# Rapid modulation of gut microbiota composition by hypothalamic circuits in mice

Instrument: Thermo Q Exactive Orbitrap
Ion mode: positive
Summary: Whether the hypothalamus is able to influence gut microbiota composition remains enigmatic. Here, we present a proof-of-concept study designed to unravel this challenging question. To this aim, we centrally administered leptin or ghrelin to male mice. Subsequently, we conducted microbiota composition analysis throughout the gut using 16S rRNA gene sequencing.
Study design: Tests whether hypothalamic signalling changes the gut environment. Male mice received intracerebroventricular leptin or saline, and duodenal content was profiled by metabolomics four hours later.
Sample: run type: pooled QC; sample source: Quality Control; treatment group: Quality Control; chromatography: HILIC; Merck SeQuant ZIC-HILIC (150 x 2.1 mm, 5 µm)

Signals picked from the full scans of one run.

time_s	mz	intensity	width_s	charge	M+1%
1112	115.072	6.1e4	122	-	-
1115	262.151	1.4e6	13	1	8
1115	284.133	1.4e5	13	-	-
1115	95.063	3.4e4	83	-	-
1119	246.156	5.0e5	16	-	-
1122	261.155	3.1e5	13	-	-
1122	341.156	9.2e4	19	-	-
1122	314.145	7.0e4	19	-	-
1122	283.137	6.6e4	13	-	-
1122	114.078	4.1e4	29	-	-
1125	218.150	6.3e5	13	-	-
1125	206.152	4.4e5	19	2	24
1125	275.171	2.6e5	13	-	-
1125	110.060	9.6e4	13	-	-
1125	335.192	4.9e4	19	-	-
1128	175.144	1.0e5	19	-	-
1128	526.862	3.8e4	13	-	-
1131	246.181	1.1e5	10	-	-
1131	121.084	5.9e4	80	-	-
1131	629.263	5.1e4	19	-	-
1131	384.206	3.9e4	13	-	-
1134	234.145	9.3e5	13	-	-
1134	256.126	1.2e5	13	-	-
1134	132.107	5.0e4	29	-	-
1134	170.129	4.5e4	13	-	-
1134	172.097	3.7e4	32	-	-
1134	103.955	3.6e4	67	-	-
1138	130.134	1.1e5	13	-	-
1144	156.150	1.3e5	16	-	-
1150	109.076	1.3e5	19	-	-
1150	156.113	5.2e4	196	-	-
1150	97.063	4.0e4	61	-	-
1154	395.716	9.4e4	16	-	-
1154	267.172	3.9e4	19	-	-
1154	156.065	3.6e4	48	-	-
1154	226.936	3.5e4	64	-	-
1157	268.104	6.9e5	529	-	-
1157	114.062	3.2e5	93	-	-
1157	110.060	1.0e5	32	-	-
1157	208.039	4.3e4	102	-	-
1157	167.922	4.2e4	48	-	-
1157	138.103	3.3e4	19	-	-
1160	142.948	1.1e5	106	-	-
1160	228.134	7.0e4	369	-	-
1160	663.574	5.3e4	308	-	-
1160	189.102	4.1e4	96	-	-
1163	61.040	1.1e6	54	-	-
1163	148.043	7.2e5	29	-	-
1163	88.112	5.5e5	652	-	-
1163	102.066	1.4e5	61	-	-
1163	162.058	1.1e5	42	-	-
1163	156.138	9.1e4	292	-	-
1163	117.139	8.1e4	22	-	-
1163	298.274	5.1e4	22	-	-
1163	637.558	3.4e4	87	-	-
1167	171.149	4.5e5	649	-	-
1167	114.033	1.2e5	67	-	-
1167	611.543	7.3e4	132	-	-
1167	639.575	6.5e4	469	-	-
1167	201.976	4.4e4	151	-	-
1167	245.161	4.0e4	58	-	-
1173	96.044	1.8e5	478	-	-
1173	161.165	9.7e4	19	-	-
1173	144.138	3.4e4	45	-	-
1176	165.925	1.1e5	83	-	-
1176	110.060	9.7e4	29	-	-
1176	132.096	6.9e4	93	-	-
1176	142.939	6.0e4	128	-	-
1176	204.134	5.2e4	22	-	-
1183	72.081	9.7e5	48	-	-
1183	192.944	1.9e5	103	-	-
1183	330.279	1.2e5	141	1	32
1183	137.071	7.8e4	215	-	-
1183	636.556	7.8e4	302	-	-
1183	226.155	4.9e4	128	-	-
1183	118.091	4.9e4	90	-	-
1183	538.519	3.8e4	144	-	-
1183	188.128	3.8e4	45	-	-
1183	277.922	3.8e4	61	-	-
1183	172.076	3.7e4	29	-	-
1183	194.048	3.5e4	48	-	-
1183	100.039	3.3e4	61	-	-
1186	114.055	1.1e5	183	-	-
1186	202.155	1.0e5	128	-	-
1186	308.294	5.7e4	119	-	-
1186	283.282	5.3e4	240	-	-
1186	230.211	4.5e4	501	-	-
1186	115.123	4.4e4	658	-	-
1189	150.058	1.9e6	16	-	-
1189	131.129	1.4e6	16	-	-
1189	94.062	2.6e5	51	-	-
1189	132.098	1.1e5	68	-	-
1189	348.310	8.4e4	122	-	-
1189	92.059	7.8e4	48	-	-
1189	133.099	4.9e4	32	-	-
1189	172.133	4.6e4	385	-	-
1189	90.078	4.2e4	16	-	-
1189	118.083	4.1e4	32	-	-
1189	92.110	3.9e4	29	-	-
1192	139.119	1.6e6	51	-	-
